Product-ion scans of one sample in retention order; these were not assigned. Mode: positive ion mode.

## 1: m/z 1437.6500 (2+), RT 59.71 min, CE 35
mass | Height [%]
:-: | :-:
1995.354 | 33.5
1988.488 | 100.0
1978.794 | 65.8
1973.759 | 62.2
1955.026 | 63.6
1943.233 | 45.6
1935.456 | 81.7
1915.478 | 40.4
1875.906 | 51.7
1874.860 | 30.2

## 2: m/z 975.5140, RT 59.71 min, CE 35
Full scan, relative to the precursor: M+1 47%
mass | Height [%]
:-: | :-:
957.634 | 100.0
914.762 | 60.6
867.442 | 59.9
845.709 | 81.9
799.639 | 81.9
733.835 | 54.0
732.373 | 52.3
713.740 | 39.1
674.266 | 40.8
427.200 | 49.6

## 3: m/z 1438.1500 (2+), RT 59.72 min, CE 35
mass | Height [%]
:-: | :-:
1990.893 | 42.3
1981.266 | 72.7
1979.791 | 41.4
1974.332 | 60.3
1968.076 | 31.1
1962.875 | 21.0
1950.897 | 100.0
1927.633 | 60.4
1904.704 | 21.6
1870.433 | 25.0

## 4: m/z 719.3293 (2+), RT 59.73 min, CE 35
mass | Height [%]
:-: | :-:
962.871 | 55.6
956.745 | 52.5
922.966 | 51.9
840.001 | 100.0
731.702 | 30.6
709.807 | 60.5
700.976 | 26.8
605.215 | 32.9
588.443 | 32.2
502.511 | 26.9

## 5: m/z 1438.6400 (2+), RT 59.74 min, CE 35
mass | Height [%]
:-: | :-:
1994.605 | 100.0
1988.533 | 46.9
1984.412 | 26.7
1982.517 | 9.4
1976.114 | 8.7
1970.573 | 21.0
1940.432 | 11.2
1939.541 | 19.5
1923.979 | 34.6
1906.997 | 8.9

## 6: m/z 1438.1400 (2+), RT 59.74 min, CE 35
mass | Height [%]
:-: | :-:
1998.835 | 81.4
1989.775 | 65.8
1983.893 | 56.2
1977.397 | 100.0
1968.298 | 51.1
1958.602 | 60.5
1943.603 | 79.7
1938.215 | 42.8
1891.686 | 97.0
1847.347 | 99.1

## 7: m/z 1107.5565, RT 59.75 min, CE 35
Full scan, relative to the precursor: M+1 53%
mass | Height [%]
:-: | :-:
982.867 | 57.6
924.387 | 100.0
763.564 | 26.9
673.222 | 36.4

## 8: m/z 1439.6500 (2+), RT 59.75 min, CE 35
mass | Height [%]
:-: | :-:
1998.312 | 19.5
1983.901 | 100.0
1975.592 | 17.1
1960.709 | 12.5
1957.016 | 11.3
1938.147 | 38.3
1929.478 | 27.9
1913.365 | 35.1
1872.404 | 9.9
1813.288 | 13.1

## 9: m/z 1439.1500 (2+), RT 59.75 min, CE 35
mass | Height [%]
:-: | :-:
1984.061 | 41.5
1980.157 | 68.1
1973.953 | 62.1
1966.999 | 80.2
1936.825 | 35.8
1930.177 | 34.6
1924.538 | 59.2
1921.576 | 46.9
1896.500 | 100.0
1831.392 | 37.3

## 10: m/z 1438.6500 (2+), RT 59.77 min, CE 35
mass | Height [%]
:-: | :-:
1996.261 | 26.8
1990.767 | 31.9
1982.091 | 21.0
1967.370 | 36.4
1961.852 | 52.6
1956.968 | 38.8
1950.737 | 100.0
1949.584 | 24.7
1906.532 | 28.4
1812.766 | 20.3

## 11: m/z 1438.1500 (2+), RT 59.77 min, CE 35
mass | Height [%]
:-: | :-:
1998.320 | 11.8
1996.987 | 12.8
1994.267 | 10.9
1993.601 | 55.3
1987.862 | 12.9
1976.694 | 29.2
1974.167 | 100.0
1961.830 | 14.7
1847.860 | 6.9
1801.220 | 9.0

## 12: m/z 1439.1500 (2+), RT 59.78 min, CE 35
mass | Height [%]
:-: | :-:
1995.888 | 10.6
1993.839 | 37.7
1989.665 | 12.7
1979.908 | 100.0
1974.924 | 12.8
1965.210 | 37.3
1949.284 | 8.6
1926.668 | 15.2
1918.384 | 73.6
1889.462 | 10.0

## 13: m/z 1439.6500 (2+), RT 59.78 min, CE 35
mass | Height [%]
:-: | :-:
1992.520 | 28.3
1987.899 | 28.9
1983.912 | 52.6
1981.421 | 32.2
1977.760 | 65.6
1964.580 | 88.9
1956.863 | 49.8
1945.057 | 100.0
1899.118 | 28.8
1873.351 | 28.1

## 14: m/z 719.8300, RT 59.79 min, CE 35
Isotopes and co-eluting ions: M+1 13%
mass | Height [%]
:-: | :-:
702.111 | 44.8
701.429 | 83.3
676.461 | 43.4
649.984 | 32.3
604.483 | 22.0
589.596 | 44.5
588.467 | 67.1
532.905 | 21.5
460.257 | 100.0
360.670 | 23.4

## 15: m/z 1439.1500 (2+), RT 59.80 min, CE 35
mass | Height [%]
:-: | :-:
1999.713 | 47.6
1997.070 | 56.8
1995.019 | 27.4
1991.207 | 27.5
1985.586 | 35.4
1970.034 | 100.0
1955.371 | 37.7
1928.265 | 94.5
1922.478 | 21.0
1905.007 | 17.1

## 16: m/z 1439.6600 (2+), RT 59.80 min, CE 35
mass | Height [%]
:-: | :-:
1986.177 | 59.6
1984.943 | 9.9
1981.972 | 5.8
1942.601 | 5.8
1940.784 | 25.9
1936.453 | 8.7
1928.574 | 100.0
1927.109 | 14.0
1915.328 | 6.0
1855.917 | 5.4

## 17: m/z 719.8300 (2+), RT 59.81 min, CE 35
mass | Height [%]
:-: | :-:
1206.615 | 31.0
701.312 | 56.8
656.052 | 24.5
588.477 | 72.6
573.384 | 42.9
570.154 | 27.2
538.747 | 31.8
469.805 | 24.8
460.219 | 100.0
444.855 | 24.7

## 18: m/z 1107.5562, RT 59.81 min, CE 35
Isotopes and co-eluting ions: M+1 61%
mass | Height [%]
:-: | :-:
1066.363 | 100.0
877.758 | 24.1
857.683 | 32.8
825.288 | 64.7

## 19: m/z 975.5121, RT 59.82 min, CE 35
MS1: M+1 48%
mass | Height [%]
:-: | :-:
959.613 | 100.0
921.685 | 49.3
905.772 | 57.0
800.752 | 42.5
738.283 | 48.8
641.637 | 47.5
614.475 | 56.6
588.188 | 55.4
463.491 | 37.3
455.333 | 36.2

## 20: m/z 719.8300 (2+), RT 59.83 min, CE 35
mass | Height [%]
:-: | :-:
1293.011 | 14.6
1103.824 | 24.7
701.728 | 100.0
685.547 | 13.3
683.582 | 35.6
648.479 | 29.4
593.993 | 21.4
514.273 | 18.2
315.061 | 21.2
269.242 | 14.0

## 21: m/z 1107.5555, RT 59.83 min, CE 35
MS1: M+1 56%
mass | Height [%]
:-: | :-:
1024.141 | 33.8
899.565 | 100.0
827.577 | 38.7
782.942 | 64.4
750.122 | 44.8
714.118 | 89.7
674.505 | 21.7
646.447 | 24.5

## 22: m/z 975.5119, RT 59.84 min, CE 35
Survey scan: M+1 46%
mass | Height [%]
:-: | :-:
959.420 | 40.6
942.083 | 66.7
845.551 | 52.5
829.088 | 50.6
827.382 | 83.5
814.075 | 51.8
799.781 | 100.0
616.428 | 86.5
598.626 | 49.4
461.299 | 41.4

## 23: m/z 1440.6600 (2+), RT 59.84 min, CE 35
mass | Height [%]
:-: | :-:
1998.805 | 47.2
1996.641 | 88.7
1988.125 | 94.1
1975.181 | 42.2
1959.579 | 100.0
1935.468 | 95.0
1907.009 | 41.1
1904.430 | 57.8
1887.636 | 50.0
1851.918 | 35.8

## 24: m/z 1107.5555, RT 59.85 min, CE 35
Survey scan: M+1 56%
mass | Height [%]
:-: | :-:
1063.402 | 12.7
1024.008 | 69.4
958.559 | 17.3
935.223 | 100.0
795.811 | 47.7

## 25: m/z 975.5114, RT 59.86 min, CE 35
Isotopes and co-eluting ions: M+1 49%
mass | Height [%]
:-: | :-:
958.920 | 46.8
939.724 | 100.0
910.713 | 49.1
894.463 | 41.1
846.856 | 54.0
800.648 | 97.0
743.393 | 79.8
617.123 | 42.8
614.454 | 39.9
444.526 | 68.2

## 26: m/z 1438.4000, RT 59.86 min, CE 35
mass | Height [%]
:-: | :-:
1407.739 | 100.0
1315.760 | 36.0
1259.937 | 79.8
1251.595 | 31.9
1089.892 | 57.6
537.972 | 17.5

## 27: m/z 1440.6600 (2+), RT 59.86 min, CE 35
mass | Height [%]
:-: | :-:
1990.280 | 12.4
1986.851 | 10.2
1979.378 | 13.1
1974.859 | 100.0
1954.613 | 56.8
1953.255 | 35.7
1940.949 | 13.0
1921.577 | 43.4
1898.204 | 13.3
1875.192 | 10.3

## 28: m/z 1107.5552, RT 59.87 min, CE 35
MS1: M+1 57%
mass | Height [%]
:-: | :-:
1063.453 | 100.0
920.818 | 82.2
885.781 | 59.1

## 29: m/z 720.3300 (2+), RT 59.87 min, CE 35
mass | Height [%]
:-: | :-:
1048.683 | 62.1
963.946 | 70.8
889.350 | 75.1
818.074 | 100.0
692.598 | 65.9
691.993 | 69.9
676.310 | 75.4
654.070 | 64.5
588.398 | 75.3
460.568 | 67.3

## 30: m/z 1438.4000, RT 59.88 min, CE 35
mass | Height [%]
:-: | :-:
1420.816 | 100.0
1411.252 | 57.2
1350.849 | 15.4
1221.453 | 24.1
1015.972 | 11.5
954.812 | 74.8
847.818 | 12.0
554.450 | 24.4
416.663 | 51.6

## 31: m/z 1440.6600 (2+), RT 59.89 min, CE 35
mass | Height [%]
:-: | :-:
1998.632 | 100.0
1996.117 | 12.3
1994.866 | 20.2
1979.361 | 27.8
1955.600 | 14.7
1942.883 | 31.5
1938.427 | 9.7
1924.610 | 12.3
1906.231 | 10.5
1864.358 | 12.5

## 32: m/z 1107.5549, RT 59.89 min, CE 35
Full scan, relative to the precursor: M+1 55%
mass | Height [%]
:-: | :-:
1091.495 | 24.5
1087.590 | 24.9
1052.612 | 100.0
977.689 | 29.2
930.491 | 79.1
882.438 | 34.1
854.467 | 45.9
683.082 | 27.9
616.330 | 63.2
374.269 | 33.8

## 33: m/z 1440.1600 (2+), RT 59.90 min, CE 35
mass | Height [%]
:-: | :-:
1999.233 | 26.6
1987.567 | 83.3
1984.181 | 54.8
1981.628 | 28.3
1977.943 | 34.6
1974.762 | 100.0
1959.177 | 36.6
1958.024 | 19.9
1953.957 | 17.8
1937.434 | 28.2

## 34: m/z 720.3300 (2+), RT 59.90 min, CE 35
mass | Height [%]
:-: | :-:
924.754 | 100.0
922.187 | 58.8
808.001 | 75.3
782.784 | 76.3
708.716 | 47.3
702.526 | 48.7
574.534 | 55.5
548.072 | 40.8
475.769 | 34.4
438.029 | 33.0

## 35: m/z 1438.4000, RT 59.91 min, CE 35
mass | Height [%]
:-: | :-:
1414.414 | 100.0
1405.459 | 16.1
1379.538 | 16.1
1175.699 | 26.0
1016.020 | 26.0
956.764 | 11.7
898.470 | 12.5
774.447 | 40.2
592.592 | 9.4
460.682 | 13.6

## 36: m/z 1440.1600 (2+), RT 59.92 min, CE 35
mass | Height [%]
:-: | :-:
1980.378 | 78.4
1971.623 | 46.2
1964.145 | 69.6
1953.968 | 57.6
1953.017 | 60.6
1945.467 | 58.1
1942.350 | 86.9
1938.856 | 47.1
1916.213 | 55.1
1889.133 | 100.0

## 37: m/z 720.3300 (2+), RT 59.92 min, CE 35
mass | Height [%]
:-: | :-:
1068.888 | 39.6
1021.110 | 28.6
657.716 | 49.0
588.301 | 100.0
556.622 | 28.1
475.325 | 29.3
377.822 | 26.3
368.534 | 35.2
342.161 | 26.7
333.664 | 27.1

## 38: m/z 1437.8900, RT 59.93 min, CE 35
mass | Height [%]
:-: | :-:
1375.979 | 26.2
1338.653 | 6.2
726.445 | 40.3
651.650 | 100.0
609.478 | 15.2

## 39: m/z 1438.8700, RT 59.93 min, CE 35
mass | Height [%]
:-: | :-:
1355.638 | 31.4
1342.227 | 54.3
1341.139 | 19.9
1027.547 | 18.3
886.027 | 9.0
764.456 | 100.0

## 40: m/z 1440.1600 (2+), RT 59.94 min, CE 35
mass | Height [%]
:-: | :-:
1996.847 | 40.7
1988.789 | 48.8
1987.351 | 65.5
1986.474 | 75.3
1980.135 | 43.1
1978.640 | 100.0
1972.242 | 79.3
1961.923 | 66.1
1911.017 | 51.8
1909.260 | 48.0

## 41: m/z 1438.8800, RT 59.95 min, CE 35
mass | Height [%]
:-: | :-:
1431.682 | 33.3
1348.220 | 100.0
1252.480 | 11.8
1018.367 | 13.7
1010.473 | 22.7
994.015 | 27.1
602.356 | 6.7
503.799 | 12.0

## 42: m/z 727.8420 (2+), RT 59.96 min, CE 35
mass | Height [%]
:-: | :-:
709.368 | 75.4
656.686 | 39.1
653.689 | 42.5
622.439 | 48.0
618.118 | 42.9
608.286 | 60.8
596.601 | 100.0
589.860 | 67.4
417.607 | 48.5
308.166 | 70.5

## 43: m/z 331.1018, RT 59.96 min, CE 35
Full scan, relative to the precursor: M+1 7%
mass | Height [%]
:-: | :-:
323.807 | 2.2
313.256 | 24.9
295.266 | 23.6
286.099 | 2.2
285.311 | 2.6
277.304 | 3.4
210.874 | 46.6
168.934 | 100.0
127.093 | 9.0
108.979 | 12.1

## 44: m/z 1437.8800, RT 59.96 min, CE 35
mass | Height [%]
:-: | :-:
1419.744 | 60.5
1407.846 | 15.8
1392.608 | 15.8
1306.719 | 14.6
1234.642 | 40.6
1060.983 | 23.1
1059.832 | 100.0
985.466 | 25.6
729.223 | 15.9
598.609 | 21.9

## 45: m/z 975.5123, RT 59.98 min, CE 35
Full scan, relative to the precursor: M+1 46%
mass | Height [%]
:-: | :-:
843.518 | 28.1
799.362 | 30.1
633.237 | 43.5
631.859 | 22.3
615.417 | 100.0
614.667 | 33.9
613.479 | 20.6
456.912 | 20.6
455.548 | 26.4
421.275 | 21.4

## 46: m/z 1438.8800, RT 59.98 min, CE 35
mass | Height [%]
:-: | :-:
1421.024 | 100.0
1418.180 | 71.4
1397.784 | 33.8
1279.555 | 46.0
1200.735 | 46.5
1195.618 | 17.7
1019.497 | 12.8
998.364 | 31.5
977.151 | 51.1
523.234 | 15.0

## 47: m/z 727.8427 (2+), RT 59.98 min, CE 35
mass | Height [%]
:-: | :-:
1095.947 | 34.0
856.151 | 21.7
822.011 | 17.6
711.546 | 18.4
703.986 | 72.3
692.635 | 38.4
678.497 | 30.4
614.338 | 19.0
596.379 | 100.0
482.864 | 23.1

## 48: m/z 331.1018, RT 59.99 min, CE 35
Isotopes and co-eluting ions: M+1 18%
mass | Height [%]
:-: | :-:
313.250 | 42.6
312.372 | 54.7
286.239 | 7.2
285.214 | 27.1
284.240 | 6.7
261.968 | 10.6
243.048 | 7.1
213.196 | 5.7
211.025 | 100.0
168.880 | 80.1

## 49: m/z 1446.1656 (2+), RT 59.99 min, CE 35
mass | Height [%]
:-: | :-:
1997.542 | 35.1
1985.018 | 55.1
1984.169 | 19.1
1969.022 | 100.0
1958.787 | 14.7
1948.656 | 24.8
1932.899 | 21.0
1911.896 | 25.1
1894.199 | 28.2
1849.982 | 65.2

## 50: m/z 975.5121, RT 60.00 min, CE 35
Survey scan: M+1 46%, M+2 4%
mass | Height [%]
:-: | :-:
958.603 | 26.0
930.519 | 17.4
870.398 | 19.7
827.668 | 29.4
799.478 | 50.8
641.545 | 31.7
634.693 | 15.3
615.984 | 17.9
615.194 | 100.0
597.146 | 27.0

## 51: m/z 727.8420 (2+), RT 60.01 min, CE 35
mass | Height [%]
:-: | :-:
850.804 | 82.2
719.224 | 36.0
718.584 | 42.1
709.641 | 58.5
702.533 | 30.2
596.424 | 100.0
547.965 | 40.6
546.398 | 29.0
524.401 | 34.0
483.144 | 43.8

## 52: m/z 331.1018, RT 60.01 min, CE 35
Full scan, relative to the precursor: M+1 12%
mass | Height [%]
:-: | :-:
313.206 | 15.9
312.224 | 8.2
295.186 | 27.1
285.218 | 7.1
277.237 | 3.3
253.098 | 7.7
210.781 | 62.9
168.951 | 100.0
126.975 | 3.6
108.950 | 15.8

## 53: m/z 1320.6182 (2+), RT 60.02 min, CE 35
mass | Height [%]
:-: | :-:
1993.785 | 58.5
1988.180 | 100.0
1972.917 | 73.3
1967.513 | 47.0
1964.607 | 58.3
1959.436 | 19.7
1956.967 | 32.3
1941.288 | 19.0
1916.146 | 33.3
1890.967 | 87.8

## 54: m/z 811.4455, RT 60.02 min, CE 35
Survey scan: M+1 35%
mass | Height [%]
:-: | :-:
792.827 | 6.1
707.470 | 5.4
631.408 | 6.6
630.644 | 23.9
613.345 | 100.0
595.214 | 67.8
455.276 | 41.0
437.327 | 75.4
419.246 | 12.5
351.273 | 10.7

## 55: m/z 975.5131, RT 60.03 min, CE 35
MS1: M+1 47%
mass | Height [%]
:-: | :-:
957.467 | 32.2
935.513 | 37.0
926.066 | 57.5
871.064 | 45.6
813.211 | 64.6
633.155 | 69.2
615.422 | 100.0
614.559 | 43.0
457.361 | 74.1
439.292 | 54.3

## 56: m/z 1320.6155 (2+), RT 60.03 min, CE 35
mass | Height [%]
:-: | :-:
1995.492 | 100.0
1984.731 | 11.4
1978.769 | 10.4
1976.683 | 7.4
1963.260 | 6.6
1946.118 | 3.3
1945.059 | 4.9
1922.999 | 5.7
1920.946 | 16.0
1858.684 | 5.9

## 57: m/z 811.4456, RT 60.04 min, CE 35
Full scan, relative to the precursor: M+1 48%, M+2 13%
mass | Height [%]
:-: | :-:
793.443 | 20.8
698.849 | 24.5
680.539 | 20.2
679.663 | 28.8
630.889 | 48.7
613.427 | 100.0
595.242 | 50.9
455.245 | 35.4
437.355 | 77.6
347.006 | 19.6

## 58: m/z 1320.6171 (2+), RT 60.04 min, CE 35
mass | Height [%]
:-: | :-:
1999.045 | 87.1
1997.994 | 27.1
1990.184 | 56.7
1988.360 | 31.1
1987.548 | 28.2
1980.750 | 62.9
1965.428 | 22.8
1954.196 | 85.8
1948.612 | 100.0
1611.771 | 30.9

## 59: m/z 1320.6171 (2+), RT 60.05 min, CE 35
mass | Height [%]
:-: | :-:
1996.783 | 21.9
1991.058 | 23.5
1983.418 | 100.0
1982.255 | 51.3
1975.821 | 24.5
1965.012 | 35.3
1946.915 | 72.0
1936.517 | 31.9
1918.893 | 28.7
1887.532 | 21.8

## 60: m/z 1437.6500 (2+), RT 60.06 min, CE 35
mass | Height [%]
:-: | :-:
1996.739 | 26.2
1978.905 | 20.9
1977.476 | 100.0
1971.970 | 35.6
1964.272 | 17.3
1936.106 | 16.0
1927.574 | 17.1
1924.319 | 18.3
1920.098 | 18.3
1901.338 | 72.4

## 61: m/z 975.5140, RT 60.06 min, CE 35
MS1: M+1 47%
mass | Height [%]
:-: | :-:
845.639 | 17.4
813.183 | 32.9
799.330 | 20.9
632.948 | 20.5
615.201 | 100.0
597.524 | 12.6
579.262 | 15.6
457.439 | 47.9
439.355 | 28.7
351.114 | 18.3

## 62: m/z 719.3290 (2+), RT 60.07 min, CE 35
mass | Height [%]
:-: | :-:
977.587 | 30.1
701.562 | 89.6
700.248 | 29.8
696.894 | 29.0
680.446 | 37.1
665.335 | 72.1
605.699 | 39.9
588.531 | 51.4
587.462 | 44.4
277.187 | 100.0

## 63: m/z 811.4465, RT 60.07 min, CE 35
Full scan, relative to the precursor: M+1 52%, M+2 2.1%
mass | Height [%]
:-: | :-:
793.238 | 100.0
766.574 | 15.5
680.547 | 21.4
679.486 | 13.0
664.774 | 15.0
613.303 | 47.5
566.167 | 29.1
455.338 | 13.6
437.300 | 71.8
404.343 | 16.0

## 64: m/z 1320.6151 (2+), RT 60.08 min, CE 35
mass | Height [%]
:-: | :-:
1993.848 | 43.1
1988.704 | 25.6
1987.987 | 41.7
1985.712 | 93.5
1977.224 | 53.2
1966.359 | 99.2
1959.584 | 21.5
1954.822 | 37.0
1914.615 | 32.3
1869.825 | 100.0

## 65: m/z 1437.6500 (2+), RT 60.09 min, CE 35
mass | Height [%]
:-: | :-:
1998.361 | 35.0
1993.159 | 90.7
1990.437 | 71.6
1978.012 | 35.6
1970.324 | 100.0
1955.760 | 21.9
1951.359 | 40.0
1938.677 | 34.2
1889.920 | 72.9
1864.155 | 20.8

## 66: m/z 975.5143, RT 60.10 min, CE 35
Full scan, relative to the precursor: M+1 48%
mass | Height [%]
:-: | :-:
930.840 | 20.6
860.940 | 17.7
845.526 | 100.0
827.473 | 97.9
817.850 | 16.2
799.528 | 22.2
756.308 | 23.9
616.430 | 20.1
544.557 | 17.5
356.277 | 27.2

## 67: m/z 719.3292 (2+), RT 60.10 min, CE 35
mass | Height [%]
:-: | :-:
890.127 | 41.0
879.987 | 40.4
829.760 | 59.4
798.178 | 44.4
792.616 | 64.4
700.333 | 66.8
697.928 | 84.8
665.377 | 100.0
475.224 | 71.5
424.361 | 48.7

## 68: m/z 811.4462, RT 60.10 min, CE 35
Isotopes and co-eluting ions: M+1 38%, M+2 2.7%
mass | Height [%]
:-: | :-:
793.440 | 100.0
744.200 | 54.8
695.794 | 49.7
685.049 | 72.8
680.761 | 50.6
613.367 | 52.2
595.610 | 50.7
567.513 | 49.3
455.414 | 83.9
437.198 | 80.4

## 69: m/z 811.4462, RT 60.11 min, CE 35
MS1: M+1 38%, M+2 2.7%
mass | Height [%]
:-: | :-:
632.401 | 32.2
615.363 | 100.0
614.351 | 66.5
597.315 | 27.7
596.394 | 32.3
457.353 | 54.1
456.463 | 45.4
439.458 | 32.3
438.322 | 54.5
437.437 | 40.4

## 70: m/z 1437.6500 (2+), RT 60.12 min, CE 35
mass | Height [%]
:-: | :-:
1986.563 | 35.1
1985.841 | 30.0
1983.408 | 71.4
1975.876 | 100.0
1966.290 | 24.0
1942.543 | 27.3
1922.558 | 27.8
1897.601 | 33.2
1889.988 | 40.8
1825.578 | 33.2

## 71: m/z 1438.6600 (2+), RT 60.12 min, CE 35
mass | Height [%]
:-: | :-:
1990.142 | 9.5
1987.816 | 56.9
1983.626 | 20.8
1978.513 | 36.3
1967.426 | 42.7
1944.682 | 100.0
1942.179 | 11.9
1922.002 | 8.0
1920.071 | 12.9
1822.734 | 9.5

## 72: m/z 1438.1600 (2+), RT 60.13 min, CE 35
mass | Height [%]
:-: | :-:
1994.506 | 35.4
1983.341 | 89.2
1975.904 | 28.4
1964.126 | 26.1
1961.651 | 100.0
1957.607 | 76.9
1949.484 | 18.4
1945.337 | 87.9
1919.215 | 21.3
1760.150 | 19.5

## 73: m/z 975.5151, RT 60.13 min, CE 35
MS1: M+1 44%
mass | Height [%]
:-: | :-:
962.717 | 68.8
958.780 | 33.0
958.016 | 34.6
939.341 | 30.0
913.183 | 34.8
850.678 | 52.8
845.524 | 42.3
827.436 | 58.7
641.687 | 40.7
356.372 | 100.0

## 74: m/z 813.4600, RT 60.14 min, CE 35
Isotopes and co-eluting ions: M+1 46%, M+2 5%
mass | Height [%]
:-: | :-:
631.874 | 38.7
615.234 | 100.0
614.327 | 77.3
613.497 | 32.8
597.398 | 38.4
457.379 | 55.1
456.388 | 54.5
439.390 | 64.6
438.325 | 84.6
437.443 | 40.6

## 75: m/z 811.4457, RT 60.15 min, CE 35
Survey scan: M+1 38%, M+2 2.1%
mass | Height [%]
:-: | :-:
633.096 | 28.4
615.359 | 100.0
614.237 | 39.4
597.521 | 15.0
596.774 | 23.8
457.423 | 50.7
456.496 | 34.9
455.700 | 16.6
439.364 | 60.6
438.298 | 20.2

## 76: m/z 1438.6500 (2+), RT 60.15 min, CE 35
mass | Height [%]
:-: | :-:
1997.519 | 85.9
1991.911 | 16.7
1990.545 | 20.3
1980.344 | 48.0
1963.706 | 66.7
1941.796 | 100.0
1935.631 | 17.0
1932.742 | 19.4
1875.322 | 41.9
1871.636 | 31.3

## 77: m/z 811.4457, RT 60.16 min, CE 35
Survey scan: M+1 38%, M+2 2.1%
mass | Height [%]
:-: | :-:
632.201 | 30.3
631.082 | 35.5
614.238 | 100.0
613.321 | 99.2
596.289 | 46.6
595.234 | 44.6
456.445 | 37.3
455.281 | 87.0
438.445 | 46.5
437.324 | 73.3

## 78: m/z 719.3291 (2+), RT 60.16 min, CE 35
mass | Height [%]
:-: | :-:
977.944 | 45.9
849.732 | 52.4
757.031 | 44.0
701.309 | 51.8
680.657 | 44.3
675.800 | 100.0
670.361 | 45.3
630.997 | 65.2
475.302 | 47.4
277.281 | 85.9

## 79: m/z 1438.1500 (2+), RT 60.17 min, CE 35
mass | Height [%]
:-: | :-:
1995.707 | 38.2
1982.758 | 56.4
1977.594 | 42.5
1967.891 | 31.9
1961.234 | 50.4
1953.341 | 100.0
1941.468 | 39.5
1926.534 | 31.2
1855.297 | 52.4
1839.676 | 31.9

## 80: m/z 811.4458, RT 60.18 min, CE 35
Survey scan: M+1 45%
mass | Height [%]
:-: | :-:
632.207 | 15.6
631.201 | 44.0
614.390 | 100.0
613.285 | 84.1
596.441 | 49.2
595.310 | 59.1
456.428 | 41.5
455.330 | 62.6
438.390 | 55.8
437.338 | 82.2

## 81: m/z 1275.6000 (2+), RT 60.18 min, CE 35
mass | Height [%]
:-: | :-:
1992.397 | 53.4
1988.348 | 100.0
1982.755 | 61.8
1980.145 | 84.1
1972.106 | 45.4
1958.321 | 64.3
1951.461 | 62.5
1939.447 | 55.7
1919.250 | 48.0
1870.077 | 77.2

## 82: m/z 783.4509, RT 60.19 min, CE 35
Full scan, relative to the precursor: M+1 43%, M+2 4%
mass | Height [%]
:-: | :-:
766.665 | 45.9
765.928 | 100.0
755.416 | 68.3
653.673 | 72.9
616.624 | 97.2
494.109 | 74.1
493.341 | 52.6
445.021 | 30.0
346.324 | 83.4
291.948 | 33.5

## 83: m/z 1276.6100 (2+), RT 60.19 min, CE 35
mass | Height [%]
:-: | :-:
1998.252 | 60.4
1978.863 | 26.9
1974.888 | 80.5
1968.246 | 48.1
1964.457 | 54.1
1959.812 | 33.5
1952.428 | 100.0
1945.212 | 23.7
1881.808 | 21.8
1832.177 | 31.5

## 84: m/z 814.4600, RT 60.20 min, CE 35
mass | Height [%]
:-: | :-:
796.766 | 14.8
633.176 | 22.2
616.318 | 65.4
615.301 | 89.6
597.523 | 39.0
458.304 | 33.7
457.326 | 100.0
440.414 | 32.1
439.355 | 68.4
421.396 | 21.9

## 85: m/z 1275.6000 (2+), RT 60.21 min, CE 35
mass | Height [%]
:-: | :-:
1998.980 | 28.2
1996.567 | 24.2
1993.829 | 60.0
1989.786 | 15.6
1987.007 | 34.0
1983.953 | 24.4
1972.333 | 100.0
1967.283 | 49.0
1941.881 | 13.8
1932.630 | 41.0

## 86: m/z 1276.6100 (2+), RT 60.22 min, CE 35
mass | Height [%]
:-: | :-:
1999.834 | 30.2
1997.807 | 33.7
1987.416 | 80.2
1980.511 | 100.0
1977.699 | 17.7
1968.013 | 30.1
1966.312 | 32.1
1955.547 | 25.1
1915.405 | 21.2
1902.471 | 20.7

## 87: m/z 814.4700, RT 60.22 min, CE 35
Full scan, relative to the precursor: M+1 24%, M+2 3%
mass | Height [%]
:-: | :-:
633.991 | 23.7
616.583 | 47.0
615.723 | 100.0
614.879 | 55.3
598.322 | 37.6
597.206 | 41.0
458.340 | 51.9
457.346 | 40.2
440.506 | 34.2
439.230 | 51.6

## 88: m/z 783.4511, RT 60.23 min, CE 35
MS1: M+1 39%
mass | Height [%]
:-: | :-:
765.302 | 45.7
721.536 | 33.7
710.523 | 43.2
671.874 | 100.0
669.452 | 28.9
660.850 | 55.6
651.691 | 83.2
464.267 | 33.6
374.117 | 29.8
325.942 | 50.8

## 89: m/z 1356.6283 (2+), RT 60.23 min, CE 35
mass | Height [%]
:-: | :-:
1999.530 | 53.1
1981.035 | 86.5
1976.208 | 70.4
1949.634 | 64.9
1946.036 | 74.7
1941.425 | 100.0
1938.400 | 83.9
1932.432 | 65.1
1910.371 | 55.3
1905.787 | 71.5

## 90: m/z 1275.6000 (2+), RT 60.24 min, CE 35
mass | Height [%]
:-: | :-:
1995.631 | 38.6
1983.435 | 21.7
1978.120 | 22.7
1972.185 | 23.1
1970.361 | 16.9
1967.287 | 40.5
1965.161 | 100.0
1961.397 | 18.2
1951.884 | 69.1
1950.077 | 16.1

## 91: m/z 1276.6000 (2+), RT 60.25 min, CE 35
mass | Height [%]
:-: | :-:
1992.090 | 57.5
1986.991 | 61.0
1977.421 | 48.0
1973.082 | 34.2
1972.267 | 25.8
1964.168 | 100.0
1949.436 | 39.1
1942.796 | 22.5
1891.664 | 31.8
1872.952 | 22.8

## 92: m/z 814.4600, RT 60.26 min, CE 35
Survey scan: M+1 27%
mass | Height [%]
:-: | :-:
616.307 | 67.5
615.305 | 100.0
598.399 | 15.9
597.401 | 36.8
458.434 | 54.4
457.311 | 77.6
440.241 | 36.5
439.216 | 82.9
422.301 | 37.0
421.389 | 24.2

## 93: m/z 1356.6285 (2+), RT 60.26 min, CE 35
mass | Height [%]
:-: | :-:
1999.347 | 69.6
1994.077 | 87.8
1992.600 | 18.9
1987.505 | 26.1
1981.261 | 32.8
1969.473 | 100.0
1957.980 | 27.5
1942.995 | 32.5
1917.999 | 62.8
1887.804 | 18.0

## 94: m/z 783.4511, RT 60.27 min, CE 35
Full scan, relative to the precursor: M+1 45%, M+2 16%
mass | Height [%]
:-: | :-:
766.265 | 78.1
753.644 | 67.0
747.302 | 100.0
741.907 | 51.0
737.777 | 81.1
639.242 | 75.9
617.374 | 61.2
540.691 | 46.9
465.048 | 51.0
453.650 | 59.9

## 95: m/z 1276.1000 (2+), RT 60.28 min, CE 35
mass | Height [%]
:-: | :-:
1996.472 | 25.0
1982.535 | 23.9
1981.528 | 12.7
1977.141 | 30.6
1976.022 | 100.0
1974.350 | 35.1
1965.029 | 17.4
1964.427 | 27.5
1922.408 | 16.3
1902.242 | 14.0

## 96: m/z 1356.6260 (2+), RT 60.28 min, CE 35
mass | Height [%]
:-: | :-:
1997.665 | 38.4
1981.148 | 26.8
1978.796 | 17.8
1975.694 | 10.1
1953.187 | 100.0
1951.511 | 20.3
1949.421 | 29.2
1942.399 | 14.6
1806.073 | 32.8
1672.261 | 9.5

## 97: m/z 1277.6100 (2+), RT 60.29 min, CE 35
mass | Height [%]
:-: | :-:
1999.874 | 100.0
1999.254 | 17.0
1975.115 | 11.5
1972.081 | 5.2
1948.215 | 10.5
1940.099 | 40.0
1932.352 | 4.9
1925.801 | 11.3
1920.062 | 10.8
1865.341 | 6.9

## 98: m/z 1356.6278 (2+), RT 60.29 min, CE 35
mass | Height [%]
:-: | :-:
1990.053 | 92.2
1979.436 | 100.0
1967.594 | 54.4
1963.162 | 86.4
1956.902 | 54.2
1952.762 | 84.6
1942.158 | 52.8
1935.884 | 48.3
1932.800 | 98.7
1905.562 | 83.1

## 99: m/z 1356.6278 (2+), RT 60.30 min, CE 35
mass | Height [%]
:-: | :-:
1998.240 | 39.5
1997.420 | 44.4
1981.416 | 42.5
1976.343 | 65.3
1972.673 | 54.3
1967.115 | 66.3
1934.225 | 48.5
1884.031 | 100.0
1867.393 | 80.1
1863.256 | 46.1

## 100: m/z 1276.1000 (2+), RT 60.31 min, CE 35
mass | Height [%]
:-: | :-:
1998.856 | 66.3
1984.732 | 20.7
1979.643 | 47.5
1972.099 | 17.0
1971.422 | 14.4
1956.555 | 13.5
1946.064 | 14.6
1936.110 | 20.0
1897.817 | 21.3
1845.514 | 100.0

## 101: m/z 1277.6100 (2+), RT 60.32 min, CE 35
mass | Height [%]
:-: | :-:
1993.765 | 14.1
1992.629 | 100.0
1989.646 | 41.3
1981.792 | 42.7
1973.843 | 11.2
1963.347 | 20.2
1940.508 | 10.3
1937.820 | 20.1
1856.842 | 14.4
1804.706 | 14.1

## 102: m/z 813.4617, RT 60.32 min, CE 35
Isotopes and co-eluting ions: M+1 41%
mass | Height [%]
:-: | :-:
802.714 | 53.5
797.594 | 96.2
697.083 | 46.2
617.587 | 67.8
616.385 | 96.9
599.573 | 41.1
458.231 | 100.0
457.403 | 51.3
440.336 | 51.6
422.304 | 42.9

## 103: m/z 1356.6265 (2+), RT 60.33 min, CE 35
mass | Height [%]
:-: | :-:
1995.816 | 14.6
1987.884 | 34.4
1986.898 | 27.5
1972.000 | 12.0
1964.231 | 100.0
1961.832 | 21.9
1961.088 | 59.7
1941.507 | 55.0
1931.176 | 12.0
1906.000 | 14.0

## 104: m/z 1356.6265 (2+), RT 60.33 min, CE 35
mass | Height [%]
:-: | :-:
1998.193 | 32.3
1995.426 | 5.8
1994.218 | 26.6
1992.014 | 10.9
1991.372 | 13.7
1983.115 | 12.6
1978.202 | 7.8
1944.612 | 100.0
1923.716 | 25.1
1902.974 | 7.4

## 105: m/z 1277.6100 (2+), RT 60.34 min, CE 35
mass | Height [%]
:-: | :-:
1998.490 | 15.8
1987.003 | 17.5
1982.596 | 24.6
1973.413 | 17.1
1971.602 | 100.0
1967.893 | 18.5
1941.140 | 26.3
1938.098 | 31.1
1930.676 | 56.0
1895.047 | 15.3

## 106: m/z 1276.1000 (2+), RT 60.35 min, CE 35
mass | Height [%]
:-: | :-:
1993.601 | 36.6
1976.184 | 100.0
1972.628 | 16.7
1971.680 | 27.2
1967.684 | 13.7
1961.498 | 33.7
1960.722 | 37.2
1934.557 | 22.0
1878.976 | 16.3
1842.832 | 22.1

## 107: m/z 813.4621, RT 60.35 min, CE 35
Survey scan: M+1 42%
mass | Height [%]
:-: | :-:
761.471 | 38.4
617.436 | 91.2
616.178 | 87.3
614.742 | 34.1
459.239 | 66.2
458.360 | 100.0
457.342 | 42.1
441.404 | 36.0
440.371 | 61.6
439.263 | 47.9

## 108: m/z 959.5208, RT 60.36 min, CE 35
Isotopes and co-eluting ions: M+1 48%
mass | Height [%]
:-: | :-:
941.700 | 55.7
914.481 | 57.8
909.249 | 31.5
900.421 | 27.8
873.889 | 42.0
828.504 | 100.0
715.544 | 29.2
524.533 | 22.0
455.115 | 20.4
395.989 | 32.7

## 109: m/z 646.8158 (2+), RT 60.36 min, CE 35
mass | Height [%]
:-: | :-:
813.276 | 100.0
628.433 | 20.9
615.215 | 20.4
606.822 | 9.4
515.362 | 35.3
459.723 | 9.8
444.237 | 20.3
402.248 | 9.7
288.930 | 14.5
270.815 | 13.2

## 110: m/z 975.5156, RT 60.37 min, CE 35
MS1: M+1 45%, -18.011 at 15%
mass | Height [%]
:-: | :-:
952.852 | 51.3
930.630 | 43.7
920.825 | 95.6
843.850 | 100.0
827.837 | 87.6
803.619 | 48.2
672.757 | 41.3
626.573 | 48.4
602.674 | 45.1
539.333 | 43.2

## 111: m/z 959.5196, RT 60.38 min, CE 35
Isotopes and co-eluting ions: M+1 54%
mass | Height [%]
:-: | :-:
941.626 | 44.3
921.058 | 41.8
899.988 | 41.6
844.457 | 30.8
828.464 | 100.0
811.977 | 30.2
715.392 | 76.7
689.566 | 29.2
686.586 | 30.6
681.785 | 30.6

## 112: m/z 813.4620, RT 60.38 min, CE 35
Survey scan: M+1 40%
mass | Height [%]
:-: | :-:
782.020 | 24.6
752.313 | 32.8
634.268 | 24.3
617.350 | 61.3
616.313 | 100.0
615.326 | 33.5
599.570 | 22.9
458.410 | 49.6
457.296 | 73.0
439.455 | 46.3

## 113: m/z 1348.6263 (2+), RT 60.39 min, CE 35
mass | Height [%]
:-: | :-:
1988.843 | 87.5
1987.668 | 32.2
1982.724 | 100.0
1968.326 | 53.2
1959.997 | 34.1
1954.462 | 36.9
1949.829 | 28.6
1915.761 | 41.8
1898.012 | 43.2
1895.910 | 42.9

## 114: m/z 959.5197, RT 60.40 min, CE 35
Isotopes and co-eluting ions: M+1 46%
mass | Height [%]
:-: | :-:
941.392 | 14.0
915.447 | 15.6
905.216 | 23.0
902.711 | 10.3
828.953 | 35.7
828.352 | 100.0
664.379 | 12.3
597.161 | 10.5
452.192 | 11.5
374.136 | 10.3

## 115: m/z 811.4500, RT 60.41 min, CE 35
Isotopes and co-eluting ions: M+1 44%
mass | Height [%]
:-: | :-:
792.604 | 24.6
680.406 | 16.9
679.516 | 43.1
631.094 | 28.3
613.299 | 68.6
595.373 | 51.8
566.435 | 24.2
455.214 | 46.3
437.268 | 100.0
419.272 | 25.4

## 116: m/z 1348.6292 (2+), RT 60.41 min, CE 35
mass | Height [%]
:-: | :-:
1983.438 | 78.6
1981.132 | 89.7
1977.401 | 100.0
1973.432 | 54.9
1963.061 | 48.6
1961.795 | 51.8
1940.018 | 34.1
1931.839 | 46.7
1926.778 | 32.8
1902.488 | 34.0

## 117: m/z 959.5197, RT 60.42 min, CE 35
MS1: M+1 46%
mass | Height [%]
:-: | :-:
942.501 | 36.9
941.634 | 35.9
903.361 | 21.9
856.019 | 24.7
829.396 | 80.6
828.426 | 100.0
729.875 | 11.6
716.369 | 21.6
715.483 | 67.6
559.212 | 10.9

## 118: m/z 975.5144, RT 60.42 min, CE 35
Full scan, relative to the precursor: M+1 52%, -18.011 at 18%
mass | Height [%]
:-: | :-:
953.742 | 75.0
943.608 | 98.1
870.647 | 72.7
844.483 | 84.7
843.512 | 87.7
810.892 | 74.6
793.647 | 100.0
782.767 | 64.2
770.165 | 60.7
589.677 | 89.2

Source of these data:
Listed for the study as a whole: food metagenome, blank sample
Acquired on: LTQ-FT (Thermo Fisher Scientific)
Run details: organism: food metagenome; food: Natto
Dataset: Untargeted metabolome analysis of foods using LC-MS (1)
